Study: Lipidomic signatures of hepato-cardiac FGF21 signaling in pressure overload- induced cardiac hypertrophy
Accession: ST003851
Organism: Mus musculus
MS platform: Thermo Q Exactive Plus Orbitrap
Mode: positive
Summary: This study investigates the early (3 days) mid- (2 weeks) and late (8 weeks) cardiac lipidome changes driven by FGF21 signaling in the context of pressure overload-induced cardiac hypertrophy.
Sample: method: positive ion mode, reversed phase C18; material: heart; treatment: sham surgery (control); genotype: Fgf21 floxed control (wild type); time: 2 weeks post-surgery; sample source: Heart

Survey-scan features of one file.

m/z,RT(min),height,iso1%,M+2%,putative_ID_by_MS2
964.8310,15.31,3.2e7,66,22,
936.8015,15.31,2.3e7,70,10,C60H106NO6+
978.8467,15.31,1.5e7,69,24,
964.8068,15.31,5.9e6,69,22,
923.7887,15.31,5.9e6,-,-,
936.7789,15.31,4.8e6,-,-,
950.8159,15.31,4.2e6,65,27,C61H108NO6+
1020.8002,15.31,3.1e6,68,-,C67H106NO6+
935.7847,15.31,3.0e6,-,-,
944.7619,15.34,2.9e8,35,6,TG 58:10; C61H98O6 [M+NH4]+
1014.8473,15.34,1.6e7,74,26,
986.8164,15.34,1.2e7,72,27,
1028.8628,15.34,7.8e6,64,-,
932.7699,15.34,4.2e6,-,-,C60H98O6 [M+NH4]+
968.7684,15.37,5.3e7,65,-,
994.7842,15.37,2.7e7,73,-,TG 62:13; C65H100O6 [M+NH4]+
944.7470,15.37,1.3e7,74,-,
968.7467,15.37,1.1e7,-,-,
830.7234,15.37,5.3e6,52,-,TG 49:4; C52H92O6 [M+NH4]+
1010.8163,15.37,3.2e6,80,-,
766.6918,15.41,9.3e7,53,13,TG 44:1; C47H88O6 [M+NH4]+
880.7170,15.41,5.4e7,69,22,
740.6769,15.41,4.1e7,49,12,
863.6918,15.41,2.4e7,-,-,
808.7388,15.41,8.4e6,-,-,
197.0805,15.41,6.3e6,-,-,C10H13O4+
782.7233,15.41,4.4e6,-,-,C48H96NO6+
810.7556,15.41,3.7e6,-,-,
804.7078,15.41,3.6e6,57,-,TG 47:3; C50H90O6 [M+NH4]+
792.7056,15.44,3.0e8,50,12,
601.5191,15.44,3.7e7,-,-,C39H70O5 [M+H-H2O]+
834.7539,15.44,1.9e7,58,-,
862.7856,15.44,1.8e7,56,-,
1471.0347,15.44,1.6e7,88,44,
856.7388,15.44,1.2e7,56,-,TG 51:5; C54H94O6 [M+NH4]+
882.7537,15.44,1.2e7,56,-,C56H100NO6+
1454.0082,15.44,1.1e7,83,40,
876.8012,15.44,8.6e6,61,-,
906.7537,15.44,4.8e6,65,-,
1445.0194,15.44,3.1e6,85,39,
848.7700,15.44,3.0e6,62,-,
818.7193,15.47,5.4e8,42,12,
946.7841,15.47,7.8e7,65,22,
920.7479,15.47,3.6e7,-,-,
888.8008,15.47,2.7e7,62,20,
860.7697,15.47,2.3e7,63,-,
946.7608,15.47,1.3e7,66,17,
902.8166,15.47,1.2e7,62,18,C57H108NO6+
779.1089,15.47,4.6e6,-,-,
859.7492,15.47,4.2e6,-,-,
860.7516,15.47,4.0e6,-,-,
874.7855,15.47,3.9e6,66,-,
547.4717,15.47,3.8e6,36,-,C35H63O4+
844.7361,15.51,8.5e8,53,14,
894.7537,15.51,1.1e8,-,-,
914.8156,15.51,3.8e7,64,20,
970.7832,15.51,3.1e7,67,-,TG 60:11; C63H100O6 [M+NH4]+
886.7847,15.51,3.0e7,59,-,
894.7340,15.51,2.0e7,73,-,
928.8314,15.51,1.6e7,63,18,
996.8003,15.51,1.5e7,75,-,
886.7655,15.51,6.9e6,-,-,
885.7645,15.51,6.8e6,-,-,
915.7956,15.51,6.1e6,-,-,
900.8007,15.51,5.2e6,69,27,
970.7591,15.51,4.7e6,74,-,
573.4872,15.51,3.2e6,39,-,
875.7093,15.54,3.2e6,70,22,
896.7623,15.57,1.8e9,58,12,TG 54:6; C57H98O6 [M+NH4]+
870.7507,15.57,1.1e9,57,17,TG 52:5; C55H96O6 [M+NH4]+
868.7394,15.57,9.4e7,61,-,TG 52:6; C55H94O6 [M+NH4]+
966.8463,15.57,6.0e7,65,22,
938.8160,15.57,3.8e7,66,18,
940.8307,15.57,3.5e7,62,-,
912.7998,15.57,2.2e7,66,-,
980.8622,15.57,2.0e7,74,24,
954.8467,15.57,1.3e7,63,-,
937.7962,15.57,1.1e7,64,45,
966.8212,15.57,9.9e6,70,33,
952.8308,15.57,7.9e6,71,27,
911.7796,15.57,6.9e6,76,35,C57H103N2O6+
901.7240,15.57,5.1e6,67,-,
879.7436,15.57,4.7e6,59,-,
920.7657,15.60,3.1e8,67,-,
946.7606,15.60,4.5e7,-,-,
921.7495,15.60,3.1e7,-,-,
908.7687,15.60,1.0e7,62,-,
899.7576,15.60,7.3e6,-,-,
853.7281,15.60,3.2e6,-,-,
946.7815,15.63,2.1e8,65,-,
947.7652,15.63,4.9e7,-,-,
806.7235,15.63,1.6e7,57,-,C50H96NO6+
990.8472,15.63,1.6e7,70,-,
1016.8626,15.63,1.5e7,67,-,
962.8159,15.63,1.1e7,72,-,
988.8322,15.63,9.8e6,68,21,
1004.8629,15.63,6.3e6,70,-,
1030.8781,15.63,5.6e6,72,-,
832.7390,15.67,2.7e7,57,17,TG 49:3; C52H94O6 [M+NH4]+
972.7993,15.67,1.7e7,74,-,
603.5345,15.67,3.3e6,-,-,
577.5186,15.67,3.2e6,-,-,
1473.0490,15.67,3.0e6,88,-,
884.7692,15.70,7.5e7,63,20,
858.7540,15.70,6.9e7,58,17,TG 51:4; C54H96O6 [M+NH4]+
929.8353,15.70,3.6e6,-,-,
922.7808,15.74,2.4e8,62,23,C59H104NO6+
948.7991,15.74,1.3e8,68,24,
768.7077,15.74,1.3e8,50,13,
923.7674,15.74,5.9e7,40,9,
948.7729,15.74,2.8e7,75,22,
992.8618,15.74,1.5e7,-,-,
836.7699,15.74,1.2e7,-,-,
910.7846,15.74,8.7e6,72,-,
810.7545,15.74,8.3e6,-,-,
965.8348,15.74,6.8e6,-,-,
998.8136,15.74,6.2e6,58,-,TG 62:11; C65H104O6 [M+NH4]+
1006.8773,15.74,6.2e6,63,-,
934.7842,15.74,6.0e6,75,-,
1018.8754,15.74,5.7e6,67,-,
1024.8309,15.74,3.0e6,72,-,
794.7222,15.77,3.9e8,51,13,
890.8158,15.77,3.1e7,57,19,
896.7477,15.77,2.7e7,85,-,
922.7630,15.77,2.7e7,-,-,
862.7845,15.77,2.6e7,61,-,
904.8315,15.77,1.1e7,63,-,
549.4873,15.77,9.8e6,29,-,C35H65O4+
523.4715,15.77,7.8e6,37,-,C33H63O4+
862.7660,15.77,6.0e6,-,-,
870.7332,15.77,3.6e6,-,-,
846.7506,15.80,2.5e9,53,13,
820.7373,15.80,1.4e9,54,15,TG 48:2; C51H94O6 [M+NH4]+
916.8307,15.80,3.5e7,61,23,
888.7998,15.80,2.1e7,64,19,
575.5027,15.80,1.8e7,40,-,C37H67O4+
547.4715,15.80,1.3e7,-,-,C35H63O4+
930.8467,15.80,1.2e7,58,-,
573.4870,15.80,1.0e7,37,-,
887.7788,15.80,7.6e6,73,-,C55H103N2O6+
829.7278,15.80,5.5e6,56,-,
851.7090,15.80,3.7e6,51,-,
872.7662,15.83,3.1e9,56,16,
942.8463,15.83,5.1e7,62,-,
914.8145,15.83,2.3e7,68,24,
956.8625,15.83,1.3e7,76,-,
855.7439,15.83,1.0e7,50,18,
914.7951,15.83,4.0e6,44,-,
877.7256,15.83,3.9e6,73,-,
898.7782,15.86,2.3e9,57,18,TG 54:5; C57H100O6 [M+NH4]+
968.8623,15.86,3.6e7,63,-,
599.5027,15.86,1.1e7,47,-,
881.7603,15.86,6.6e6,-,-,
968.8359,15.86,6.4e6,56,51,
940.8099,15.86,4.9e6,44,-,
875.7601,15.86,4.3e6,-,-,
954.8470,15.86,3.9e6,-,-,
922.7835,15.90,3.3e8,68,-,
896.7702,15.90,2.7e8,64,-,TG 54:6; C57H98O6 [M+NH4]+
948.7989,15.90,1.7e8,71,-,
923.7667,15.90,4.7e7,-,-,
940.8318,15.90,1.6e7,66,55,C60H110NO6+
966.8477,15.90,1.3e7,-,-,
982.8778,15.90,1.2e7,72,-,
993.8660,15.90,1.1e7,-,-,
938.8166,15.90,6.9e6,-,-,C60H108NO6+
782.7238,15.90,5.2e6,-,-,TG 45:0; C48H92O6 [M+NH4]+
937.8035,15.90,5.1e6,-,-,
949.7804,15.93,3.8e7,57,-,
948.7785,15.93,3.4e7,-,-,
808.7392,15.93,2.1e7,51,-,
974.8152,15.93,2.1e7,74,-,
991.8498,15.93,4.3e6,-,-,
974.7903,15.93,3.5e6,68,-,
860.7688,15.96,3.0e8,55,16,TG 51:3; C54H98O6 [M+NH4]+
886.7850,15.96,1.7e8,62,20,
834.7544,15.96,1.3e8,54,16,TG 49:2; C52H96O6 [M+NH4]+
930.8472,15.96,1.8e7,69,-,
904.8322,15.96,8.8e6,-,-,
928.8324,15.96,6.9e6,75,57,
876.8017,15.96,5.9e6,-,-,
924.7974,15.99,2.4e8,60,6,TG 56:6; C59H102O6 [M+NH4]+
950.8134,15.99,9.2e7,67,24,
912.8007,15.99,4.9e7,62,-,
994.8784,15.99,1.7e7,68,-,
1000.8315,15.99,8.2e6,69,-,TG 62:10; C65H106O6 [M+NH4]+
1008.8942,15.99,7.6e6,67,-,C65H118NO6+
912.7784,15.99,6.1e6,60,-,
1020.8924,15.99,5.2e6,80,-,
924.7786,16.03,4.5e7,68,33,
864.8014,16.03,1.5e7,58,-,
976.8302,16.03,1.4e7,73,24,
936.8001,16.03,8.2e6,-,-,C60H106NO6+
822.7533,16.06,1.5e9,53,14,TG 48:1; C51H96O6 [M+NH4]+
796.7389,16.06,4.5e8,51,14,TG 46:0; C49H94O6 [M+NH4]+
549.4875,16.06,4.0e7,37,-,C35H65O4+
577.5189,16.06,2.1e7,44,8,
523.4718,16.06,2.1e7,33,-,
892.8321,16.06,1.9e7,65,17,
891.8197,16.06,9.5e6,-,-,
603.5346,16.06,8.2e6,44,9,
906.8474,16.06,5.8e6,-,-,
918.8222,16.06,3.9e6,83,43,
874.7803,16.09,2.9e9,53,14,
848.7667,16.09,2.2e9,56,16,
944.8623,16.09,4.4e7,63,-,
575.5029,16.09,3.9e7,38,-,
918.8463,16.09,3.9e7,68,20,
551.5030,16.09,1.5e7,32,8,
857.7595,16.09,5.2e6,66,-,
879.7416,16.09,3.0e6,79,-,
900.7939,16.12,2.4e9,59,15,
601.5186,16.12,2.6e7,43,-,
916.8114,16.12,3.6e6,47,-,
926.8137,16.16,2.2e8,65,-,
970.8782,16.16,5.3e7,70,-,
942.8474,16.16,3.3e7,65,21,
984.8942,16.16,1.9e7,70,-,
941.8273,16.16,1.0e7,65,31,
970.8522,16.16,8.5e6,74,41,
883.7745,16.16,8.2e6,68,-,
599.5031,16.16,5.7e6,48,-,
905.7537,16.16,4.3e6,72,-,
924.7991,16.19,1.7e8,65,17,
950.8148,16.19,1.3e8,67,10,
950.7926,16.19,3.3e7,79,-,
924.7810,16.19,2.8e7,-,-,
925.7825,16.19,2.7e7,-,-,
976.8310,16.19,1.1e7,73,18,TG 60:8; C63H106O6 [M+NH4]+
994.8788,16.19,9.1e6,66,-,
996.8940,16.19,7.0e6,72,-,
968.8637,16.19,5.9e6,-,-,C62H114NO6+
967.8482,16.19,4.9e6,-,-,
1010.9101,16.19,4.0e6,-,-,
938.8161,16.19,3.6e6,-,-,TG 57:6; C60H104O6 [M+NH4]+
993.8661,16.19,3.3e6,-,-,
862.7844,16.22,3.3e8,58,17,TG 51:2; C54H100O6 [M+NH4]+
836.7698,16.22,1.6e8,55,16,TG 49:1; C52H98O6 [M+NH4]+
810.7551,16.22,4.6e7,52,-,
906.8470,16.22,1.2e7,61,-,
1002.8471,16.22,4.6e6,75,-,C65H112NO6+
932.8375,16.22,3.6e6,59,-,
880.8338,16.22,3.4e6,59,-,
888.7968,16.26,4.1e8,54,14,
914.8157,16.26,1.1e8,65,22,
958.8781,16.26,2.5e7,69,-,
932.8625,16.26,2.2e7,59,-,
978.8466,16.26,1.3e7,73,-,
915.7975,16.26,1.2e7,-,-,
931.8510,16.26,1.0e7,-,-,
940.8316,16.26,6.3e6,-,-,TG 57:5; C60H106O6 [M+NH4]+
958.8526,16.26,4.8e6,67,-,
900.7801,16.29,8.0e6,-,-,
909.8096,16.29,6.5e6,35,-,
889.7845,16.29,4.5e6,-,-,
893.8356,16.32,1.0e7,70,-,
866.8179,16.32,4.3e6,-,-,
850.7846,16.35,2.1e9,54,15,
824.7706,16.35,4.7e8,55,15,
577.5189,16.35,8.7e7,37,7,C37H69O4+
551.5031,16.35,4.0e7,37,7,C35H67O4+
603.5345,16.35,3.7e7,41,5,C39H71O4+
920.8616,16.35,2.7e7,71,21,
905.8074,16.35,5.8e6,-,-,
549.4874,16.35,3.3e6,31,-,C35H66O5 [M+H-H2O]+
186.0579,16.35,3.1e6,-,-,
876.7965,16.39,2.5e9,56,16,TG 52:2; C55H102O6 [M+NH4]+
902.8103,16.39,2.2e9,53,17,TG 54:3; C57H104O6 [M+NH4]+
946.8782,16.39,4.0e7,68,-,
928.8080,16.39,3.2e7,70,21,
575.5030,16.39,1.4e7,40,-,C37H67O4+
579.5344,16.39,1.1e7,37,-,
605.5512,16.39,5.1e6,55,-,
885.7902,16.39,3.1e6,78,21,
928.8302,16.42,2.1e8,63,21,
972.8940,16.42,3.5e7,66,-,
944.8633,16.42,2.4e7,65,22,
919.8496,16.42,1.7e7,-,-,
986.9098,16.42,1.2e7,66,-,
601.5187,16.42,8.9e6,44,-,C39H70O5 [M+H-H2O]+
944.8417,16.42,4.0e6,63,-,
952.8313,16.45,4.0e7,68,12,TG 58:6; C61H106O6 [M+NH4]+
954.8463,16.45,2.7e7,64,-,C59H113NNaO6+
978.8473,16.45,1.5e7,68,8,TG 60:7; C63H108O6 [M+NH4]+
998.9100,16.45,8.6e6,74,-,C64H120NO6+
952.8077,16.45,7.5e6,-,-,
970.8790,16.45,6.8e6,72,87,
858.7918,16.45,4.5e6,63,-,
1012.9251,16.45,4.3e6,76,-,
1004.8612,16.45,3.1e6,85,-,
864.8003,16.49,2.5e8,56,-,TG 51:1; C54H102O6 [M+NH4]+
838.7866,16.49,4.8e7,58,16,TG 49:0; C52H100O6 [M+NH4]+
916.8113,16.49,1.8e7,-,-,
934.8779,16.49,1.8e7,63,-,
960.8942,16.49,1.7e7,66,-,
867.8125,16.49,8.4e6,-,-,
908.8631,16.49,4.4e6,55,18,
591.5345,16.49,4.2e6,-,-,C38H72O5 [M+H-H2O]+
890.8120,16.52,2.6e8,50,16,
916.8311,16.52,1.0e8,71,24,
942.8470,16.52,1.9e7,64,-,TG 57:4; C60H108O6 [M+NH4]+
917.8138,16.52,1.8e7,43,-,
834.7917,16.52,5.8e6,-,-,
861.8110,16.52,5.1e6,-,-,
968.8630,16.52,3.7e6,72,-,C62H110O6 [M+NH4]+
886.8231,16.55,3.7e6,63,-,
1000.9253,16.59,1.0e7,64,-,
910.8207,16.59,5.6e6,-,-,
936.8358,16.59,4.6e6,-,-,
910.7912,16.59,3.0e6,-,-,
878.8144,16.62,2.2e9,57,17,TG 52:1; C55H104O6 [M+NH4]+
852.8013,16.62,4.0e8,58,18,
930.8249,16.62,5.0e7,79,19,
605.5500,16.62,4.4e7,44,-,C39H74O5 [M+H-H2O]+
948.8929,16.62,3.5e7,68,21,
577.5185,16.62,2.8e7,38,-,C37H69O4+
579.5342,16.62,2.6e7,46,-,
920.8595,16.62,2.1e7,67,-,
962.9089,16.62,1.1e7,71,-,C61H120NO6+
551.5029,16.62,6.9e6,36,-,
920.8381,16.62,3.8e6,43,-,
904.8241,16.66,1.7e9,54,15,C57H106O6 [M+NH4]+
930.8448,16.66,3.0e8,66,21,
956.8621,16.66,3.6e7,67,23,TG 58:4; C61H110O6 [M+NH4]+
974.9092,16.66,3.5e7,68,-,
603.5342,16.66,1.9e7,42,-,C39H71O4+
907.8199,16.66,9.9e6,-,-,
974.8837,16.66,6.9e6,62,34,
956.8376,16.66,5.5e6,70,-,
607.5658,16.66,5.4e6,48,-,
946.8558,16.66,3.9e6,62,-,
936.8907,16.66,3.4e6,65,19,
946.8774,16.69,2.7e7,69,18,
988.9248,16.69,1.8e7,65,-,C63H122NO6+
982.8777,16.69,1.0e7,68,-,C63H116NO6+
1014.9407,16.69,4.3e6,65,-,
860.8073,16.69,4.2e6,57,-,
1006.8781,16.69,3.5e6,69,-,
980.8625,16.72,5.0e6,72,29,TG 60:6; C63H110O6 [M+NH4]+
892.8301,16.76,1.8e8,56,16,
918.8449,16.76,7.8e7,68,-,
866.8176,16.76,3.5e7,60,-,
944.8626,16.76,2.9e7,68,-,C60H114NO6+
970.8784,16.76,1.1e7,66,-,TG 59:4; C62H112O6 [M+NH4]+
919.8306,16.76,1.0e7,-,-,
862.8228,16.76,8.7e6,61,18,
836.8066,16.76,7.5e6,-,-,C53H102O5 [M+NH4]+
944.8407,16.76,4.3e6,67,-,
888.8389,16.79,7.0e6,60,-,
964.8683,16.83,5.5e6,68,-,
958.8778,16.86,6.7e7,66,22,TG 58:3; C61H112O6 [M+NH4]+
948.8942,16.86,3.5e7,69,4,
1002.9409,16.86,1.7e7,74,-,
974.9100,16.86,1.2e7,76,78,C62H120NO6+
1016.9564,16.86,7.1e6,76,-,
881.8175,16.86,4.5e6,59,-,
1028.9568,16.86,4.0e6,72,-,
906.8445,16.90,9.1e8,58,15,TG 54:1; C57H108O6 [M+NH4]+
880.8325,16.90,2.7e8,59,19,TG 52:0; C55H106O6 [M+NH4]+
932.8601,16.90,2.5e8,69,24,C59H114NO6+
976.9247,16.90,4.8e7,69,22,
984.8938,16.90,2.6e7,67,26,
990.9408,16.90,2.0e7,69,23,
605.5501,16.90,1.8e7,40,-,C39H74O5 [M+H-H2O]+
922.8756,16.90,1.3e7,64,23,
958.8546,16.90,1.1e7,72,23,
607.5660,16.90,9.0e6,40,-,
579.5342,16.90,7.2e6,39,-,C37H71O4+
964.9254,16.90,6.6e6,59,22,
948.8724,16.90,5.2e6,79,30,
984.8687,16.90,4.6e6,65,25,
920.8599,17.00,4.7e7,53,-,TG 55:1; C58H110O6 [M+NH4]+
946.8784,17.00,2.1e7,70,-,
972.8943,17.00,1.2e7,72,-,C62H118NO6+
894.8488,17.00,1.1e7,61,-,TG 53:0; C56H108O6 [M+NH4]+
864.8385,17.00,5.6e6,-,-,
942.8840,17.00,4.0e6,70,-,C61H116NO5+
890.8539,17.04,7.2e6,62,19,
916.8697,17.04,6.6e6,63,20,
934.8756,17.11,2.3e8,57,19,
960.8909,17.11,7.8e7,64,23,
908.8635,17.11,6.6e7,63,-,
986.9092,17.11,4.0e7,69,26,
976.9255,17.11,1.4e7,67,-,
1004.9555,17.11,1.4e7,64,24,
1018.9719,17.11,9.0e6,73,27,
1012.9253,17.11,8.1e6,72,26,TG 62:4; C65H118O6 [M+NH4]+
1002.9412,17.11,6.4e6,69,27,
1030.9722,17.11,6.1e6,67,-,
1044.9881,17.11,4.4e6,70,-,
1028.9573,17.11,3.4e6,79,15,
1056.9884,17.11,3.1e6,74,-,
948.8947,17.21,1.1e7,66,-,C60H118NO6+
974.9103,17.21,9.9e6,71,-,
1000.9260,17.21,4.0e6,75,-,TG 61:3; C64H118O6 [M+NH4]+
892.8693,17.25,4.6e6,63,-,
918.8847,17.25,3.8e6,65,-,
944.9007,17.25,3.4e6,70,-,
962.9080,17.32,3.8e7,62,22,
988.9253,17.32,2.1e7,73,29,TG 60:2; C63H118O6 [M+NH4]+
